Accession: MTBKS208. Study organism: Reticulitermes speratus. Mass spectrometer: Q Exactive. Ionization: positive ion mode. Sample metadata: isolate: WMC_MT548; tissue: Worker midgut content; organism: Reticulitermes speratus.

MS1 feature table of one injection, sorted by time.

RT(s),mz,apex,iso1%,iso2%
1693,330.9662,4.1e4,-,-
1693,430.3892,2.5e4,-,-
1697,778.5388,4.8e4,-,-
1698,386.2537,3.6e4,-,-
1700,381.3729,1.0e5,27,-
1700,740.4641,3.9e4,-,-
1700,512.3310,3.2e4,-,-
1700,237.1639,2.8e4,-,-
1701,398.3993,1.5e5,30,-
1701,695.5104,3.2e4,-,-
1701,316.9860,2.6e4,-,-
1706,457.2715,7.4e4,-,-
1706,372.8831,4.3e4,-,-
1706,653.4150,2.6e4,-,-
1707,304.2299,5.9e4,-,-
1707,677.4332,2.9e4,-,-
1707,437.3030,2.8e4,-,-
1707,547.5200,2.7e4,-,-
1707,550.2174,2.7e4,-,-
1707,321.2059,2.6e4,-,-
1709,416.3735,3.9e4,-,-
1709,421.3289,3.1e4,-,-
1709,555.8549,2.8e4,-,-
1713,394.3526,2.5e4,-,-
1713,441.8884,2.4e4,-,-
1714,298.0727,3.5e4,-,-
1714,249.1848,2.4e4,-,-
1721,824.5285,4.2e4,64,-
1721,331.9735,2.4e4,-,-
1723,557.5125,5.0e4,-,-
1723,289.0628,4.6e4,-,-
1723,348.9219,3.0e4,-,-
1723,302.1961,2.5e4,-,-
1724,834.2389,2.7e4,-,-
1724,226.1802,2.4e4,-,-
1726,423.7768,4.3e4,-,-
1726,670.2416,2.6e4,-,-
1729,556.5089,8.6e4,-,-
1731,616.4894,5.6e4,-,-
1733,304.1876,4.1e4,-,-
1733,746.5634,2.9e4,-,-
1733,637.4680,2.8e4,-,-
1733,300.0241,2.6e4,-,-
1735,350.9823,3.6e4,-,-
1735,388.8572,2.4e4,-,-
1735,702.5073,2.3e4,-,-
1736,615.4865,1.0e5,-,-
1736,383.3311,7.0e4,-,-
1736,780.5384,3.6e4,-,-
1736,571.9053,2.4e4,-,-
1738,297.0824,3.2e4,-,-
1738,330.9768,3.1e4,-,-
1738,273.0620,2.4e4,-,-
1740,807.5572,3.1e4,-,-
1740,361.9127,2.9e4,-,-
1740,366.8661,2.9e4,-,-
1740,264.9760,2.5e4,-,-
1741,458.4205,8.0e4,-,-
1741,306.8943,2.6e4,-,-
1741,355.2843,2.5e4,-,-
1743,304.8957,1.1e5,-,-
1743,220.9346,8.4e4,-,-
1743,850.5442,6.8e4,58,-
1743,332.0681,4.0e4,-,-
1743,335.2220,3.9e4,-,-
1743,761.2202,3.2e4,-,-
1743,678.5432,3.1e4,-,-
1743,241.1223,2.9e4,-,-
1743,330.0084,2.7e4,-,-
1743,227.0162,2.6e4,-,-
1743,279.2317,2.4e4,-,-
1743,388.3421,2.4e4,-,-
1745,728.5231,1.1e5,-,-
1745,357.2999,6.3e4,-,-
1745,315.2528,5.3e4,-,-
1745,264.9608,2.7e4,-,-
1746,928.5767,3.9e4,-,-
1746,343.2843,3.4e4,-,-
1746,373.9629,3.2e4,-,-
1746,422.2899,2.6e4,-,-
1746,254.2115,2.4e4,-,-
1746,239.1431,2.4e4,-,-
1748,284.2948,5.6e4,-,-
1748,321.2467,4.7e4,-,-
1748,651.4819,3.6e4,-,-
1748,379.7503,3.4e4,-,-
1748,313.0371,3.2e4,-,-
1748,307.2560,3.2e4,-,-
1750,350.0601,3.7e4,-,-
1750,327.9042,3.5e4,-,-
1750,338.0090,3.4e4,-,-
1750,251.0369,3.4e4,-,-
1750,251.0468,2.9e4,-,-
1750,319.0548,2.5e4,-,-
1752,429.0889,1.3e5,-,-
1752,304.2299,7.7e4,-,-
1752,489.1465,6.0e4,-,-
1752,276.2169,5.4e4,-,-
1752,249.1545,3.4e4,-,-
1752,304.3076,3.2e4,-,-
1752,379.9182,2.5e4,-,-
1752,303.1145,2.5e4,-,-
1752,262.1653,2.5e4,-,-
1752,702.5360,2.4e4,-,-
1754,485.3031,7.7e4,-,-
1754,446.2912,6.3e4,-,-
1754,716.5225,4.3e4,-,-
1754,323.9571,3.0e4,-,-
1754,345.9394,2.9e4,-,-
1754,304.1761,2.8e4,-,-
1754,254.8810,2.4e4,-,-
1754,311.1104,2.4e4,-,-
1756,650.4784,7.7e4,-,-
1756,259.9658,2.7e4,-,-
1758,359.9935,4.0e4,-,-
1758,332.9594,2.4e4,-,-
1760,404.3287,3.8e4,-,-
1760,335.0327,3.4e4,-,-
1760,361.9127,3.3e4,-,-
1760,392.9938,2.9e4,-,-
1760,326.9845,2.4e4,-,-
1762,383.3995,7.6e4,-,-
1762,905.5151,6.6e4,53,-
1763,416.3885,1.1e5,33,-
1763,729.5263,4.1e4,-,-
1763,323.9314,2.7e4,-,-
1763,434.8533,2.6e4,-,-
1765,678.5077,1.0e5,53,-
1765,697.5258,4.9e4,-,-
1765,921.4879,4.0e4,-,-
1767,441.8882,2.5e4,-,-
1769,285.9691,4.3e4,-,-
1769,492.4416,2.4e4,-,-
1769,320.2068,2.3e4,-,-
1771,513.8427,4.2e4,-,-
1773,881.5163,1.6e5,48,28
1773,850.2525,1.0e5,-,-
1773,851.2526,9.4e4,82,46
1773,859.5341,5.7e4,-,-
1773,903.4970,4.3e4,-,-
1773,304.1923,3.9e4,-,-
1773,832.5121,3.3e4,-,-
1773,305.2155,3.3e4,-,-
1773,425.3626,3.1e4,-,-
1774,897.4886,1.5e5,41,-
1774,754.5385,9.3e4,42,-
1774,806.5553,8.3e4,50,-
1774,520.3331,5.2e4,-,-
1774,919.4713,4.8e4,-,-
1774,854.5522,4.0e4,-,-
1774,394.3528,2.9e4,-,-
1774,678.5426,2.7e4,-,-
1774,264.9609,2.5e4,-,-
1774,283.2253,2.5e4,-,-
1774,295.1497,2.4e4,-,-
1776,388.8572,3.4e4,-,-
1776,761.2208,3.1e4,-,-
1776,289.0628,2.9e4,-,-
1776,323.9316,2.5e4,-,-
1776,422.1030,2.4e4,-,-
1776,279.0324,2.4e4,-,-
1778,712.4703,6.2e4,-,-
1778,626.2155,5.7e4,-,-
1778,742.5385,2.6e4,-,-
1780,627.2168,4.8e4,-,-
1782,438.3790,3.2e4,-,-
1782,395.2769,3.2e4,-,-
1782,318.2275,2.7e4,-,-
1784,826.5450,6.6e4,-,-
1784,226.9515,2.5e4,-,-
1786,687.5445,6.0e4,43,-
1788,563.5514,4.3e4,-,-
1788,304.2716,3.0e4,-,-
1788,236.9568,2.4e4,-,-
1789,633.4971,3.2e4,-,-
1789,255.9440,2.5e4,-,-
1789,371.1676,2.4e4,-,-
1791,333.9744,2.6e4,-,-
1791,331.9735,2.3e4,-,-
1791,289.2365,2.3e4,-,-
1792,457.2716,4.7e4,-,-
1792,441.2974,3.9e4,-,-
1794,928.5765,4.5e4,55,-
1794,437.3186,4.0e4,-,-
1797,639.4844,6.1e4,-,-
1797,366.3731,3.1e4,-,-
1799,655.4576,3.1e4,-,-
1799,315.1414,2.7e4,-,-
1799,550.2178,2.4e4,-,-
1801,812.5053,2.9e4,58,-
1801,792.5292,2.7e4,-,-
1803,790.5236,1.6e5,-,-
1803,726.5051,2.6e4,-,-
1805,826.5450,5.8e4,49,-
1805,241.2162,2.6e4,-,-
1807,804.5545,4.1e4,58,-
1807,304.1920,3.5e4,-,-
1807,348.9219,2.8e4,-,-
1807,877.5639,2.4e4,-,-
1808,658.5104,3.3e4,-,-
1810,788.5443,4.9e4,-,-
1811,629.5016,3.3e4,-,-
1811,295.1495,2.6e4,-,-
1813,739.5367,4.7e4,-,-
1813,345.0181,3.7e4,-,-
1814,573.9004,1.2e5,17,-
1814,378.9778,3.9e4,-,-
1814,778.5383,3.2e4,-,-
1814,755.5100,2.6e4,-,-
1818,516.4263,6.7e4,40,-
1818,832.2413,3.7e4,53,-
1820,902.4896,3.6e4,-,-
1822,692.5232,8.6e4,42,-
1822,782.5564,6.7e4,46,-
1824,531.4081,1.1e5,37,-
1824,677.5596,8.4e4,38,-
1824,712.5132,3.8e4,-,-
1824,401.7636,2.5e4,-,-
1827,754.5386,6.6e4,-,-
1827,372.8831,3.3e4,-,-
1827,569.3638,2.7e4,-,-
1827,550.2181,2.4e4,-,-
1828,684.4579,8.6e4,32,-
1828,692.5588,5.5e4,67,-
1828,700.4319,4.5e4,51,-
1828,356.9091,2.5e4,-,-
1830,252.8822,3.2e4,-,-
1830,836.5308,2.8e4,-,-
1832,828.5172,2.5e4,-,-
1832,564.2514,2.4e4,-,-
1833,902.5762,3.6e4,-,-
1833,702.5366,2.8e4,-,-
1836,768.4947,5.0e4,-,-
1836,687.2023,3.0e4,-,-
1836,383.3307,2.7e4,-,-
1838,752.5208,8.5e4,44,-
1838,755.5420,3.5e4,-,-
1840,304.2298,6.6e4,-,-
1840,512.3309,2.8e4,-,-
1842,342.2639,3.8e4,-,-
1842,338.8423,2.3e4,-,-
1844,738.5073,1.5e5,56,-
1844,385.3465,1.4e5,34,-
1844,697.4687,5.2e4,-,-
1844,350.9824,3.0e4,-,-
1844,676.2983,2.7e4,-,-
1846,881.5160,8.4e4,48,-
1846,689.5599,7.7e4,40,-
1846,897.4891,6.0e4,-,-
1847,681.4946,1.1e5,49,-
1847,310.9772,3.0e4,-,-
1849,859.5255,4.4e4,-,-
1849,812.5057,3.5e4,56,-
1849,845.5165,3.3e4,-,-
1853,835.5329,1.2e5,42,-
1853,575.5038,8.0e4,36,-
1853,879.4977,6.1e4,-,-
1855,692.5592,1.0e5,31,-
1855,840.5604,7.1e4,56,-
1855,640.5883,6.4e4,-,-
1855,895.4719,6.2e4,52,-
1855,492.4412,5.4e4,-,-
1855,681.2536,4.1e4,-,-
1857,350.3265,2.6e4,-,-
1859,783.5731,4.9e4,-,-
1859,304.1917,3.2e4,-,-
1861,719.5420,7.2e4,-,-
1861,653.4155,2.5e4,-,-
1863,658.5269,4.2e4,-,-
1863,342.9624,2.5e4,-,-
1863,237.1120,2.4e4,-,-
1865,885.5490,1.3e5,-,-
1865,780.5542,1.1e5,-,-
1865,945.4882,1.0e5,43,-
1865,625.5195,9.3e4,45,-
1865,929.5151,9.0e4,56,-
1865,782.5691,8.3e4,-,-
1865,562.5197,4.6e4,-,-
1865,436.3423,4.1e4,-,-
1865,273.1849,3.7e4,-,-
1865,715.4793,3.1e4,-,-
1865,222.1700,3.0e4,-,-
1865,379.7504,2.7e4,-,-
1867,522.1499,1.3e5,42,30
1867,939.4666,4.9e4,-,-
1867,287.0890,2.7e4,-,-
1867,240.9302,2.5e4,-,-
1869,961.4647,4.1e4,-,-
1869,768.5544,2.6e4,-,-
1869,231.1592,2.4e4,-,-
1871,683.5107,9.4e4,-,-
1871,710.4733,7.6e4,56,-
1871,360.9906,6.3e4,-,-
1871,490.3176,4.9e4,39,-
1871,800.4769,4.9e4,-,-
1871,236.1129,3.0e4,-,-
1871,821.5140,3.0e4,-,-
1871,355.2844,2.8e4,-,-
1871,432.2804,2.8e4,-,-
1871,555.3534,2.8e4,-,-
1871,243.0429,2.7e4,-,-
1871,331.9738,2.6e4,-,-
1871,227.2006,2.5e4,-,-
1874,915.4686,1.1e5,-,-
1874,967.4848,7.9e4,52,-
1874,304.2666,6.9e4,-,-
1874,631.5179,5.9e4,-,-
1874,726.4477,5.0e4,-,-
1874,499.2053,4.8e4,-,-
1874,235.1904,4.7e4,-,-
1874,785.5127,4.3e4,-,-
1874,512.3310,4.1e4,-,-
1874,288.2172,3.6e4,-,-
1874,249.1848,3.4e4,-,-
1874,832.2415,3.3e4,-,-
1874,433.2142,3.2e4,-,-
1874,744.2612,2.8e4,-,-
1874,380.9485,2.4e4,-,-
1874,857.5722,2.3e4,-,-
1876,917.4694,1.4e5,54,39
1876,914.4661,9.9e4,-,-
1876,983.4561,8.5e4,52,-
1876,931.5136,7.5e4,-,-
1876,982.4530,5.7e4,-,-
1876,794.5103,5.6e4,-,-
1876,960.4658,4.8e4,-,-
1876,691.5756,4.2e4,-,-
1876,790.5937,3.8e4,-,-
1876,999.4269,3.7e4,-,-
1876,719.5720,3.7e4,-,-
1876,658.5104,3.3e4,-,-
1876,318.1913,2.4e4,-,-
1876,761.2208,2.4e4,-,-
1878,937.4620,1.0e5,46,-
1878,778.5362,7.9e4,45,-
1878,696.5421,7.0e4,51,-
1878,541.2692,5.6e4,-,-
1878,736.5343,5.0e4,-,-
1878,594.5251,4.9e4,-,-
1878,760.5132,4.7e4,-,-
1878,974.5187,4.0e4,-,-
1878,239.1641,2.4e4,-,-
1880,766.5243,9.6e4,34,-
1880,718.5740,4.0e4,-,-
1880,388.3421,2.4e4,-,-
1881,676.4913,1.7e5,41,-
1881,821.4652,8.2e4,79,-
1881,442.4258,4.1e4,-,-
1881,698.4735,3.7e4,-,-
1881,714.4480,3.2e4,-,-
1881,328.0112,2.7e4,-,-
1883,856.5682,5.3e4,-,-
1883,830.4702,4.1e4,-,-
1883,260.1535,3.3e4,-,-
1883,720.5513,2.7e4,-,-
1886,699.5060,9.4e4,-,-
1886,490.4620,6.5e4,-,-
1886,409.3829,6.4e4,-,-
1886,306.8941,2.5e4,-,-
1888,236.9569,2.6e4,-,-
1888,330.9767,2.5e4,-,-
1888,832.5092,2.5e4,-,-
1888,223.0637,2.3e4,-,-
1890,769.4996,5.6e4,-,-
1890,333.9743,3.4e4,-,-
1890,575.5041,3.1e4,-,-
1892,810.5289,1.0e5,51,18
1892,731.5706,4.9e4,-,-
1892,348.0709,2.8e4,-,-
1894,683.5104,1.3e5,39,-
1894,924.2712,7.9e4,76,71
1894,441.2979,2.8e4,-,-
1894,833.2424,2.5e4,-,-
1896,699.4822,4.9e4,58,-
1896,222.1125,3.1e4,-,-
1896,342.9625,2.7e4,-,-
1896,300.0238,2.5e4,-,-
1898,866.5762,1.4e5,71,-
1898,871.5313,4.7e4,-,-
1898,646.5048,3.1e4,-,-
1898,271.2267,2.3e4,-,-
1900,714.5079,1.4e5,-,-
1900,660.5181,4.7e4,-,-
1900,887.5028,3.5e4,-,-
1900,466.3381,2.9e4,-,-
1902,706.5755,8.9e4,43,-
1902,687.4818,6.5e4,-,-
1902,824.4830,5.6e4,49,-
1902,703.4553,4.2e4,-,-
1902,736.4886,3.3e4,-,-
1902,240.9302,2.7e4,-,-
1904,399.3623,5.9e4,-,-
1904,902.5759,5.7e4,-,-
1904,727.4710,3.3e4,-,-
1904,687.2018,2.9e4,-,-
1906,681.4734,1.6e5,40,19
1906,676.4919,1.1e5,61,-
1906,808.5118,6.4e4,-,-
1906,625.5071,4.8e4,-,-
1906,866.5223,4.5e4,-,-
